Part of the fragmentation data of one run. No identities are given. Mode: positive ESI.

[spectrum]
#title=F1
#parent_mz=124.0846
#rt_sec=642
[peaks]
82.9280/467
84.0547/486
84.9441/430
100.9425/392
124.0844/10000

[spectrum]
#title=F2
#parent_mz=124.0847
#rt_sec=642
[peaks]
83.0599/1527
101.9376/453
108.0516/692
120.0251/836
124.0863/10000

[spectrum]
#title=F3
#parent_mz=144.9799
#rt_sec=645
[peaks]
85.0397/520
90.9268/424
121.9642/10000
121.9851/520
123.9593/1002
123.9740/616
131.9604/713
144.9817/4875

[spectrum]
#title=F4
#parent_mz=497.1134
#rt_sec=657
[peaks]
203.8781/745
254.0348/559
278.9808/590
337.8118/559
361.0227/590
494.3549/466
495.3071/807
495.3463/807
495.3764/745
497.1144/10000

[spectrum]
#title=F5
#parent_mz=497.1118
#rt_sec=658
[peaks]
80.9476/700
95.0837/560
162.9045/672
215.9944/700
222.1581/504
371.2623/784
406.7374/784
482.2542/560
495.3317/1512
497.1070/10000

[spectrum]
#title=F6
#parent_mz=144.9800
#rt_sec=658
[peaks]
103.9527/533
121.9645/10000
123.9615/880
124.0602/587
131.9599/1147
144.9788/2534

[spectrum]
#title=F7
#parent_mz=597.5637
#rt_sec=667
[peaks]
135.0532/1666
177.0642/1343
188.1013/3010
278.8320/1111
331.3023/1482
361.2686/1111
404.8358/1343
579.1133/1204
587.3993/1852
597.5611/10000

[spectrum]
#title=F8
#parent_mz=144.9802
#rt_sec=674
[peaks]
74.9368/476
121.9413/676
121.9637/10000
123.9608/430
131.9597/2196
144.9783/3210

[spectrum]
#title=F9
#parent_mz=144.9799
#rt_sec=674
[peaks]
121.9630/10000
121.9890/468
123.9649/442
131.9602/1727
144.9824/3286

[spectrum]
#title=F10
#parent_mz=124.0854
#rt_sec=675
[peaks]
83.0579/348
84.0523/385
124.0849/10000

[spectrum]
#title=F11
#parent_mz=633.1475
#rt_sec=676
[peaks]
209.0091/251
224.0642/324
299.0863/169
301.0679/280
355.0667/179
371.0934/377
372.1039/304
373.0973/633
447.1151/295
633.1506/10000

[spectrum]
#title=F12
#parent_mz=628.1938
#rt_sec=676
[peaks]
223.0653/4602
225.0420/6733
266.9943/2622
285.0091/5811
299.0551/4575
355.0672/7095
359.0271/3032
371.0956/10000
372.0929/2417
445.1192/4138

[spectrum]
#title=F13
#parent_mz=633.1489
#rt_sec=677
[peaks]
223.0627/178
225.0512/225
299.0588/297
355.0684/210
356.0652/208
357.0650/379
371.1010/278
372.0989/293
373.0983/692
633.1487/10000

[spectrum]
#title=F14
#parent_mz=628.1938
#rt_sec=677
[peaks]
207.0304/2568
223.0626/6299
225.0414/8955
285.0090/6519
299.0609/5859
355.0689/8672
356.0736/3059
371.1009/10000
372.1017/3162
445.1162/2773

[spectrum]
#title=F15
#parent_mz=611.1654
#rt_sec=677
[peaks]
223.0635/5317
225.0420/8081
267.0007/2783
285.0081/6118
299.0617/4751
355.0681/10000
356.0724/5449
371.0996/8916
372.1035/3984
373.0939/3716

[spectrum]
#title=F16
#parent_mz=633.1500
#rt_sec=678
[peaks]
223.0617/375
225.0433/167
267.9975/183
286.0077/157
357.0663/326
372.1001/287
373.1003/572
374.1047/241
447.1165/249
633.1493/10000

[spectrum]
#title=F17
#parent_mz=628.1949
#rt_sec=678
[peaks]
223.0643/10000
225.0406/7231
285.0067/4941
299.0589/5278
300.0659/3025
355.0685/8398
359.0272/2174
371.0982/7373
372.1044/2549
445.1165/2075

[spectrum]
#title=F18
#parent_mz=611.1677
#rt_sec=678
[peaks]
223.0631/6558
225.0444/3296
266.9969/2527
285.0019/3040
300.0652/3040
355.0688/10000
356.0659/3223
359.0288/2271
371.0968/6885
372.1028/3223

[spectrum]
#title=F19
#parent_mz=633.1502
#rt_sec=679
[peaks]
223.0613/369
225.0629/301
299.0596/356
302.0488/239
355.0705/410
356.0654/260
357.0720/383
373.0962/403
446.1253/356
633.1483/10000

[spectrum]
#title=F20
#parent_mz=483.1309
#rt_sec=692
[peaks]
240.1042/670
267.9930/646
299.0621/831
300.0614/831
301.0557/762
357.0732/878
361.1576/716
373.0970/646
374.1187/993
483.1284/10000

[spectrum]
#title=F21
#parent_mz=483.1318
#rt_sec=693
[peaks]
224.0578/391
227.0383/362
228.0258/257
229.0138/248
241.0914/334
299.0529/257
341.1474/238
357.0690/334
373.0728/276
483.1319/10000

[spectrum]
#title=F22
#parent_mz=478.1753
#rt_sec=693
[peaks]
223.0632/5127
225.0412/10000
239.0942/4983
281.0504/3547
284.9998/2473
299.0603/8564
300.0589/2795
355.0664/3118
371.0998/7563
372.1048/3440

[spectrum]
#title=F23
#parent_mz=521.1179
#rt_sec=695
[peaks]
207.0251/1023
209.0084/928
223.0659/10000
224.0642/1477
225.0417/8486
226.0403/795
227.0187/890
265.0047/776
281.0537/2178
299.0602/4885

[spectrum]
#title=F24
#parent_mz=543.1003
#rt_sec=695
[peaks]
115.1086/554
117.0887/510
225.0687/510
276.9399/621
283.1965/576
283.2653/2062
301.0543/687
371.8095/532
518.1608/554
543.0964/10000

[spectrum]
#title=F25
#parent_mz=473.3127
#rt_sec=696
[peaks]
249.0641/2307
284.0349/1222
305.1240/6606
361.1901/10000
362.1912/2172
417.2571/6426
418.2550/2217
419.2077/1131
419.2789/1222
473.3160/9277

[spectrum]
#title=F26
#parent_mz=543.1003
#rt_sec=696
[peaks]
117.0809/419
173.9343/596
223.0642/1434
223.1180/773
225.0582/1677
227.0206/662
283.2711/662
541.1171/442
541.2637/442
543.0964/10000

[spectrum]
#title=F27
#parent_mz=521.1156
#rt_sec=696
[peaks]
207.0317/2827
209.0110/1476
223.0621/9062
224.0599/1476
225.0417/10000
226.0376/1393
227.0371/2598
281.0487/2017
299.0621/6299
300.0688/1705

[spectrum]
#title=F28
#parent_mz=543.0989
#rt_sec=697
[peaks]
115.1100/621
179.1020/654
208.0354/751
208.9877/654
222.9548/751
225.0455/654
228.0326/1111
300.0678/1177
506.1075/686
543.0934/10000

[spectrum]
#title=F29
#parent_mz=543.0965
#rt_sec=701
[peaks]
121.1007/664
168.0525/623
223.0607/1100
225.0425/643
283.2703/789
292.1736/664
357.1205/664
363.0007/602
506.1084/706
543.1014/10000

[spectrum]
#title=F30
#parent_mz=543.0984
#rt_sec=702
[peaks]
191.0020/313
225.0535/562
239.0955/324
256.2751/573
283.0513/313
283.2597/562
300.0563/324
352.8955/313
526.5223/486
543.0987/10000

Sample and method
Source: Citrus sinensis
Acquired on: maXis 4G
Study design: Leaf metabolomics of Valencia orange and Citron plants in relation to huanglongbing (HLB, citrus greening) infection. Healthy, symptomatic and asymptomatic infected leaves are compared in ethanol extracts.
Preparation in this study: Leaf tissue extracted with ethanol; LC-MS on a maXis 4G QTOF, plate-based runs with ethanol blanks and pooled QC injections.
Extract: ethanol
Strain: Valencia orange
Material: leaf
Title: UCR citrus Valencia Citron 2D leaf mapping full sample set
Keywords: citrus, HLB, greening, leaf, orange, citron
